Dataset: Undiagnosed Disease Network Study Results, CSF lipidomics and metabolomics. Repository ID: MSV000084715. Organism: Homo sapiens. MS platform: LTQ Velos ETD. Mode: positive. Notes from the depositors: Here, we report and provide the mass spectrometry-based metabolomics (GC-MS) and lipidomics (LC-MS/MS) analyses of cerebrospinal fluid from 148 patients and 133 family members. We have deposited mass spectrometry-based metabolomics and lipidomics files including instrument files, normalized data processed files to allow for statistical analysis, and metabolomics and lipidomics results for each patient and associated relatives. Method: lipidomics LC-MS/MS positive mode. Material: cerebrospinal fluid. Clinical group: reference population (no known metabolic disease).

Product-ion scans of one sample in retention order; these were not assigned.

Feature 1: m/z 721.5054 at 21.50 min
strong (>30%): 184.044
medium (5-30%): 661.402 683.698 685.363 702.515 703.537 704.454
weak (<5%): 185.025 553.301 663.439

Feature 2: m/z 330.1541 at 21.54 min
strong (>30%): 145.109 185.981 207.160 268.338 269.285 270.246 312.237
medium (5-30%): 258.129 272.158 313.179

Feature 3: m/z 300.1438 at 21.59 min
strong (>30%): 239.932 282.205 283.168
medium (5-30%): 168.087 189.063 197.208 202.144 222.041 232.185 241.036

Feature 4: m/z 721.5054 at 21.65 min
strong (>30%): 184.073
medium (5-30%): 115.937 131.134 150.059 212.853 221.232 402.376 413.901 536.395 667.479

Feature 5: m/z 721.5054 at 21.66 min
strong (>30%): 184.058 660.984 661.631 663.386 685.582 702.997 703.607 704.279
medium (5-30%): 597.561 691.528

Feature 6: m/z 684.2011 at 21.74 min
strong (>30%): 221.084 341.018 355.070 359.028 429.088
medium (5-30%): 149.045 207.032 225.043 281.051 400.985

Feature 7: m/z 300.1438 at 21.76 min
strong (>30%): 282.261 300.148
medium (5-30%): 226.126 240.915 245.081 283.225
weak (<5%): 142.116 189.203 199.986 242.170

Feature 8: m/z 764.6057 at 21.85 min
strong (>30%): 184.081
medium (5-30%): 185.040 186.037

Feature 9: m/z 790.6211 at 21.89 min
strong (>30%): 184.045
medium (5-30%): 185.020 186.031
weak (<5%): 747.551

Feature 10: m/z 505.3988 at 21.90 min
strong (>30%): 161.100 221.122 239.132 294.254 295.257 446.276 447.286
medium (5-30%): 163.015 210.089 436.412

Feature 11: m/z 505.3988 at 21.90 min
strong (>30%): 447.306 487.402 488.333 496.853
medium (5-30%): 220.980 252.944 294.301 445.335 446.204 473.512

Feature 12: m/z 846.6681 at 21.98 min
strong (>30%): 184.073 504.345 506.359
medium (5-30%): 146.982 445.266 605.557
weak (<5%): 365.890 562.293 717.892 778.484

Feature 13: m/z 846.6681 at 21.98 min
strong (>30%): 504.276 788.606 810.570
medium (5-30%): 506.412 786.706 787.605 811.617 828.537
weak (<5%): 562.329 829.538

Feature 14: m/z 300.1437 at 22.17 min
strong (>30%): 283.302
medium (5-30%): 168.192 198.959 202.028 239.953 241.896 244.258 282.163
weak (<5%): 257.288 259.234

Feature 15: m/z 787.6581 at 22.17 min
strong (>30%): 184.063
medium (5-30%): 185.040 186.010 769.672

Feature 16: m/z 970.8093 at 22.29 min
strong (>30%): 614.275 670.663
medium (5-30%): 314.126 369.183 370.189 482.506 558.212 615.280 669.656 670.340

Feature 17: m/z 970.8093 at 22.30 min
strong (>30%): 669.992 670.667
medium (5-30%): 614.294 914.762
weak (<5%): 913.770

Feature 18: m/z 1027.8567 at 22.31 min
strong (>30%): 101.114 152.859 390.167 614.278 670.662
medium (5-30%): 154.091 361.281 469.938 497.666 1000.439

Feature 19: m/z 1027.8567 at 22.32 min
strong (>30%): 969.763 970.730
medium (5-30%): 670.551 968.964
weak (<5%): 669.497

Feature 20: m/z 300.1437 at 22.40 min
strong (>30%): 282.185 283.172
medium (5-30%): 137.168 147.188 168.213 217.245 226.089 240.234 245.099 265.312

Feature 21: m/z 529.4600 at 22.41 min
strong (>30%): 417.334 487.467
medium (5-30%): 149.014 167.049 219.154 259.188 399.318
weak (<5%): 205.138 357.297 473.437

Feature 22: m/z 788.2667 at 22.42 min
strong (>30%): 184.073 237.079
medium (5-30%): 311.098
weak (<5%): 207.069 221.084

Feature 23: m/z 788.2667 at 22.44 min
strong (>30%): 237.048
medium (5-30%): 184.028 207.030 311.059 355.023 371.001 385.096 445.073 459.175 533.147

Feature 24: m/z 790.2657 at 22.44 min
strong (>30%): 262.237 610.545 628.577
medium (5-30%): 237.019 238.018 239.016 612.588
weak (<5%): 264.200 598.531

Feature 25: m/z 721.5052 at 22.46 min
strong (>30%): 721.507
medium (5-30%): 663.572 685.494 703.620 704.454
weak (<5%): 465.345 660.931 661.738 665.386 702.605

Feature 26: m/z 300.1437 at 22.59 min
strong (>30%): 219.223 225.179 241.084 258.012 282.138 283.275
medium (5-30%): 127.932 199.190 231.241 244.764

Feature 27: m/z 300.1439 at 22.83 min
strong (>30%): 282.217 283.199
medium (5-30%): 168.112 171.116 186.127 240.173 245.174
weak (<5%): 106.132 148.083 224.049

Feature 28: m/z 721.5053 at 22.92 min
strong (>30%): 667.482
medium (5-30%): 103.905 106.063 137.005 184.072 230.885 258.823 339.832 425.334 466.478

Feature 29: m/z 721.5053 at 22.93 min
strong (>30%): 661.535 663.430 685.477 703.535 704.448
medium (5-30%): 465.402 595.425 636.482 686.446 702.594

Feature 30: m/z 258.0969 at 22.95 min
strong (>30%): 104.137 198.167 199.967 216.272 240.218 241.165
medium (5-30%): 90.058 199.071 214.183 230.279

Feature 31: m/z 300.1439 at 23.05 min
strong (>30%): 240.817 282.257 283.167
medium (5-30%): 153.104 163.196 243.189 244.043 255.247 257.760 261.916

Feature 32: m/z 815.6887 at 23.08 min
strong (>30%): 184.032 797.671
medium (5-30%): 185.022 186.015 796.543
weak (<5%): 798.796

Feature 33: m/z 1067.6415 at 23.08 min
strong (>30%): 843.394 899.456 955.519
medium (5-30%): 787.330 1011.578
weak (<5%): 631.595 995.970 1067.643

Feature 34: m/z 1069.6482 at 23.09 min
strong (>30%): 844.397 845.399 900.460 901.462 957.525
medium (5-30%): 788.336 789.337 956.521 1013.586
weak (<5%): 843.395

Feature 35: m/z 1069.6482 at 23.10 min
strong (>30%): 1013.641
medium (5-30%): 957.561 1012.984
weak (<5%): 956.602

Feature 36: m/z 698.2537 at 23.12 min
strong (>30%): 149.045 207.032 221.084 225.043 281.051
medium (5-30%): 147.066 239.095 295.103 299.061 369.121

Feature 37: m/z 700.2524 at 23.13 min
strong (>30%): 149.045 207.032 221.084 223.081 225.043 281.051
medium (5-30%): 147.066 222.085 283.048 295.103

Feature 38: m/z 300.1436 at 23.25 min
strong (>30%): 206.181 241.181 245.083 282.261 283.209
medium (5-30%): 129.059 240.292 258.263 271.309 281.159

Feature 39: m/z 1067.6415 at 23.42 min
strong (>30%): 955.517
medium (5-30%): 899.456 1011.580
weak (<5%): 843.390

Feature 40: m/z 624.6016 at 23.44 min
strong (>30%): 314.377 566.495 606.574
medium (5-30%): 311.205 342.890 564.448 565.356 567.487 568.271 607.348

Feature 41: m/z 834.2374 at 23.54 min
strong (>30%): 184.073
medium (5-30%): 147.065 149.045 221.084 281.051 283.049 341.017 355.069 356.070 357.067

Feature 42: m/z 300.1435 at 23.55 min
strong (>30%): 240.109 282.343 283.268
medium (5-30%): 238.885 241.183 241.969 244.919 258.185 264.260 271.953

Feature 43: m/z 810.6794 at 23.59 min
strong (>30%): 184.073 262.253
medium (5-30%): 133.087 146.982 247.208 264.270 291.230 336.081 627.585 792.588

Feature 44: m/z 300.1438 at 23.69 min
strong (>30%): 241.023 282.300 283.188
medium (5-30%): 106.030 109.114 199.145 206.211 242.049 244.145 259.125

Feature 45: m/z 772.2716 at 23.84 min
strong (>30%): 149.045 221.084 225.043 281.051
medium (5-30%): 147.066 207.032 239.095 295.103 299.062 355.070

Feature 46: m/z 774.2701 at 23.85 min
strong (>30%): 149.045 221.084 225.043 281.051
medium (5-30%): 147.066 207.032 222.085 223.081 239.095 295.103

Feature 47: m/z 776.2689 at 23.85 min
strong (>30%): 147.065 149.045 221.084 222.085 223.081 225.043
medium (5-30%): 207.032 227.039 281.052 283.049

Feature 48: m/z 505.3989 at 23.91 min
strong (>30%): 253.077 487.242 488.279 496.978 505.392
medium (5-30%): 387.166 407.323 445.342 447.244 469.157

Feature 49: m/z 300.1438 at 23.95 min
strong (>30%): 208.168 282.295 283.219
medium (5-30%): 111.132 152.053 242.044 243.176 259.041
weak (<5%): 240.993 252.246

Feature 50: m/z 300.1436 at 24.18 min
strong (>30%): 200.175 240.065 282.165
medium (5-30%): 106.094 198.218 206.093 242.897 245.152 257.874 264.319

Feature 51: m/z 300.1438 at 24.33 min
strong (>30%): 244.985 282.259 283.325
medium (5-30%): 180.193 226.009 226.923 239.829 281.139 290.826
weak (<5%): 244.195

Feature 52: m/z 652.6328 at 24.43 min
strong (>30%): 284.292 309.276 347.834 362.657 604.534 634.649

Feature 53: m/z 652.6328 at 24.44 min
strong (>30%): 634.580 635.463
medium (5-30%): 341.395 592.609 594.385 616.451 617.194 633.929 644.138 644.844

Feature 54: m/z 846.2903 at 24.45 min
strong (>30%): 149.045 207.032 221.084 225.043 281.051
medium (5-30%): 147.066 239.095 295.103 299.062 355.070

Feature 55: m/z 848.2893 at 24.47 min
strong (>30%): 149.045 207.032 221.084 225.043 281.051
medium (5-30%): 147.065 222.084 223.080 239.095 295.103

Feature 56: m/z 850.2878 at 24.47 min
strong (>30%): 147.066 149.045 207.033 221.084 222.085 223.081 225.043 283.048
medium (5-30%): 227.039 281.051

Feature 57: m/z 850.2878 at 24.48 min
strong (>30%): 221.037 221.998 223.048 295.040 296.057 297.045 369.065 370.090 371.057 833.143

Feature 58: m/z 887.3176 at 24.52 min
strong (>30%): 868.614 869.616
medium (5-30%): 796.579 797.571
weak (<5%): 184.074 361.770 851.632 852.566

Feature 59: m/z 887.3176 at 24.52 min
strong (>30%): 868.681 869.665
medium (5-30%): 796.626 850.862 851.628
weak (<5%): 797.738 827.767 828.754 829.694 870.516

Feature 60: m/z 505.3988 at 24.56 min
strong (>30%): 253.074 487.395 488.300 496.976
medium (5-30%): 269.080 388.852 445.180 447.193 449.385 468.948

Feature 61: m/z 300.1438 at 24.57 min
strong (>30%): 146.187 240.059 282.255 283.328
medium (5-30%): 161.162 218.005 220.081 225.281 241.113 245.088

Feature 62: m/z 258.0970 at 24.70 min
strong (>30%): 199.084 201.079 240.013 241.106
medium (5-30%): 86.093 184.206 198.057 199.903 216.169 216.842

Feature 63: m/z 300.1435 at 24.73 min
strong (>30%): 113.045 160.160 180.207 195.946 199.237 225.208 240.985 243.019
medium (5-30%): 141.074

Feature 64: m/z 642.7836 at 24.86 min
strong (>30%): 267.211
medium (5-30%): 137.098 138.154 249.191 624.511 625.503

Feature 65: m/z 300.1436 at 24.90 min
strong (>30%): 223.095 240.062 264.195 282.213 283.171
medium (5-30%): 206.033 207.256 243.265 245.195 252.955

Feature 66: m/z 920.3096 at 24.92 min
strong (>30%): 149.045 207.032 221.084 225.043 281.051
medium (5-30%): 147.066 239.095 295.103 299.062 355.070

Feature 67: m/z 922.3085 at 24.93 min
strong (>30%): 149.045 207.033 221.084 225.043 281.051
medium (5-30%): 147.066 222.085 223.081 239.095 295.103

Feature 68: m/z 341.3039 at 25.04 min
strong (>30%): 97.127 267.258 285.265
medium (5-30%): 81.087 111.093 123.096 137.159 151.169 323.235
weak (<5%): 179.146

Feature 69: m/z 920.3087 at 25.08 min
strong (>30%): 149.045 207.032 221.084 225.043 281.051
medium (5-30%): 147.066 239.095 295.103 299.062 355.070

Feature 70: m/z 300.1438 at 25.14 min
strong (>30%): 90.055 241.044 265.141 282.140 283.173
medium (5-30%): 102.117 106.013 179.002 226.279 253.120

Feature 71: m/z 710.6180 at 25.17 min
strong (>30%): 342.275
medium (5-30%): 132.077 343.279 369.352
weak (<5%): 135.117 147.117 161.133

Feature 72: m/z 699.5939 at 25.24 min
strong (>30%): 357.246 429.272 681.516
medium (5-30%): 269.227 375.213
weak (<5%): 385.265

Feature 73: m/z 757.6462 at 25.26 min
strong (>30%): 253.020 269.014
medium (5-30%): 105.001 266.998 458.334 505.302 508.472 521.298 672.630 739.522

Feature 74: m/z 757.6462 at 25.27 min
strong (>30%): 505.280 699.572
medium (5-30%): 253.037 521.348 523.322 697.456 721.588 738.650 739.631 740.680

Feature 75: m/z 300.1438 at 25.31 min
strong (>30%): 258.169 282.251 283.265
medium (5-30%): 100.121 168.177 212.183 240.229 256.261 258.837 266.253

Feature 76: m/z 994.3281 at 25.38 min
strong (>30%): 149.045 207.032 221.084 225.043 281.051
medium (5-30%): 147.066 222.085 239.095 282.051 299.062

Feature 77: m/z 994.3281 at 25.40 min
strong (>30%): 149.045 207.032 221.084 225.043 281.051
medium (5-30%): 147.066 239.095 295.103 299.062 355.070

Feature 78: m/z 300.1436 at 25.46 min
strong (>30%): 282.219 283.174
medium (5-30%): 167.929 179.110 211.096 240.070 243.270 244.218 244.927 273.297

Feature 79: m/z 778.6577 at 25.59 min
strong (>30%): 743.548
medium (5-30%): 731.518 760.606 761.575
weak (<5%): 718.648 762.549

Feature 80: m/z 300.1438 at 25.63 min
strong (>30%): 283.211 300.141
medium (5-30%): 114.028 140.029 219.031 239.936 242.142 245.210 263.109 282.285

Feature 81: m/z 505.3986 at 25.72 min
strong (>30%): 253.009 487.310 488.273 496.719 505.391
medium (5-30%): 266.938 269.041 445.324 447.076 497.391

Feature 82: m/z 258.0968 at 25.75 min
strong (>30%): 198.133 240.176 241.193
medium (5-30%): 90.112 95.098 138.068 185.976 199.049 200.051 239.186

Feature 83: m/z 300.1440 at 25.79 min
strong (>30%): 282.038 283.328
medium (5-30%): 168.040 177.180 182.200 184.945 225.277 241.180 242.252 244.096

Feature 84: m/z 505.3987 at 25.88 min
strong (>30%): 252.945 487.434 488.484 496.807
medium (5-30%): 269.019 445.363 447.307 449.240 463.131 497.426

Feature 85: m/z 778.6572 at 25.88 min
strong (>30%): 184.073
medium (5-30%): 171.120 282.115 313.706 326.880 393.972 441.068 558.076

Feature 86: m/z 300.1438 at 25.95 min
strong (>30%): 132.091 171.059 240.231 245.171 255.319 259.196 265.198 283.276 284.048
medium (5-30%): 256.191

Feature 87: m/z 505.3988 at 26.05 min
strong (>30%): 252.907 487.362 488.415
medium (5-30%): 267.057 268.854 283.064 387.064 445.157 447.220 497.405

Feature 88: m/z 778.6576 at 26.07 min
strong (>30%): 743.677 761.634
medium (5-30%): 731.599 742.978 760.689
weak (<5%): 392.424 507.491 762.764

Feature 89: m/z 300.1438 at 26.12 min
strong (>30%): 283.239
medium (5-30%): 132.121 188.854 211.200 237.189 240.220 245.044 256.129 264.313

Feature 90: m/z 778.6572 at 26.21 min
strong (>30%): 96.075 171.120 184.072 372.982 379.379 423.696 433.382 446.393 464.887 627.061

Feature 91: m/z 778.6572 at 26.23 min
strong (>30%): 743.603 761.568
medium (5-30%): 731.519 742.980 760.590
weak (<5%): 507.406 535.485 646.536 763.348

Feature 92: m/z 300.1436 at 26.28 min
strong (>30%): 282.165
medium (5-30%): 105.947 146.080 192.165 240.161 245.060 258.156 264.163 273.060 281.215

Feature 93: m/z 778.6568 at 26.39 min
strong (>30%): 184.073 410.336 522.524
medium (5-30%): 171.120 221.047 507.442 535.464 593.080 689.722 760.777

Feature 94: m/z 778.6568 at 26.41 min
strong (>30%): 743.607
medium (5-30%): 507.398 742.672 760.639 761.560
weak (<5%): 521.429 522.598 535.515 731.562 762.697

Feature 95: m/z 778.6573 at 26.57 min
strong (>30%): 743.600 778.657
medium (5-30%): 731.680 760.668 761.574
weak (<5%): 392.360 522.623 744.300 762.448

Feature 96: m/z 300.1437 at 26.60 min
strong (>30%): 245.202 282.230 283.220
medium (5-30%): 156.141 162.030 167.934 208.172 240.087 241.197 264.112

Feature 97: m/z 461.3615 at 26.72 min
strong (>30%): 85.099 99.091 141.086 155.117 289.069 303.133 307.166 321.148
medium (5-30%): 83.107 148.979

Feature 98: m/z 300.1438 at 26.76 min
strong (>30%): 168.104 282.280 283.267
medium (5-30%): 107.128 127.108 160.045 177.214 240.936 244.914 258.326

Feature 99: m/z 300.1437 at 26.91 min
strong (>30%): 106.065 164.185 171.111 240.021 245.110 262.077 282.278 283.175
medium (5-30%): 259.073 269.226

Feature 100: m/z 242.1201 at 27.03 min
strong (>30%): 182.085 196.236 200.092 224.222
medium (5-30%): 169.195 183.098 184.149 206.156 207.254 214.199

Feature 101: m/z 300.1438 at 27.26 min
strong (>30%): 282.306 283.096
medium (5-30%): 180.141 199.120 206.153 220.157 236.202 240.165 245.111 268.048

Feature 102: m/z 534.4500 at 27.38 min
strong (>30%): 185.983 282.113 516.374 517.352
medium (5-30%): 227.239 256.278 281.094 475.300 499.330 525.533

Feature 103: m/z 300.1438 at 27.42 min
strong (>30%): 123.123 207.239 227.242 240.121 283.242
medium (5-30%): 153.035 162.987 190.195 212.081 241.072

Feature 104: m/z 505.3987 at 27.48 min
strong (>30%): 252.967 487.402 488.417 496.891 505.397
medium (5-30%): 254.013 266.939 268.978 445.310 447.338

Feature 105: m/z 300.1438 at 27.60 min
strong (>30%): 272.224 283.254
medium (5-30%): 99.080 202.925 206.211 227.078 240.041 245.160 264.182 284.078

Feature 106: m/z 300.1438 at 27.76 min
strong (>30%): 240.137 282.348 283.291
medium (5-30%): 98.126 159.181 168.079 174.097 203.182 244.264 245.088

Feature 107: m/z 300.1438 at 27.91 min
strong (>30%): 111.086 232.200 240.049 244.958 257.842 270.998
medium (5-30%): 147.163 182.199 208.198 243.269

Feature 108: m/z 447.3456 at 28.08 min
strong (>30%): 141.110 142.140 289.126 290.104 308.172
medium (5-30%): 86.097 99.059 149.060 288.103 307.180

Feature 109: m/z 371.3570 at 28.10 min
strong (>30%): 162.110 234.208 244.208 245.220 258.261 259.218 260.213 274.291 288.282 289.241

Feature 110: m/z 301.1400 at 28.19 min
strong (>30%): 244.162 245.171 266.238 283.320
medium (5-30%): 106.077 168.094 189.048 218.925 257.283 263.090

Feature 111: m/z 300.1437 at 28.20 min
strong (>30%): 225.270 240.136 257.044 282.123 283.230
medium (5-30%): 139.143 168.139 207.085 245.060 247.258

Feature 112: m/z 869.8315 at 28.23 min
strong (>30%): 582.551 584.565
weak (<5%): 95.085 233.227 251.236 264.269 622.247 679.940 807.620 850.589

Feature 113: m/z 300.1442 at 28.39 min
strong (>30%): 135.121 149.196 168.136 215.155 229.129 240.191 243.211 272.263 282.220 283.275

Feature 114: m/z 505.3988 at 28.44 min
strong (>30%): 253.023 487.351 488.360 496.771
medium (5-30%): 445.228 446.966 447.951 463.107 477.355 497.472

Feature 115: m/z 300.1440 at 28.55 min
strong (>30%): 282.314 283.252
medium (5-30%): 182.158 201.053 239.940 243.307 254.100 262.148 264.298 269.303

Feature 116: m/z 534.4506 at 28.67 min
strong (>30%): 256.206 475.372 476.211 516.405 517.398
medium (5-30%): 186.004 461.337 474.494 477.180 525.753

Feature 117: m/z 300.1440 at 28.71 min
strong (>30%): 282.304 283.267
medium (5-30%): 113.129 157.970 168.033 229.023 239.920 245.171 255.275 272.300

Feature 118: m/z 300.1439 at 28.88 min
strong (>30%): 218.279 240.034 282.120
medium (5-30%): 98.032 168.047 241.014 243.025 245.201 258.183 267.013
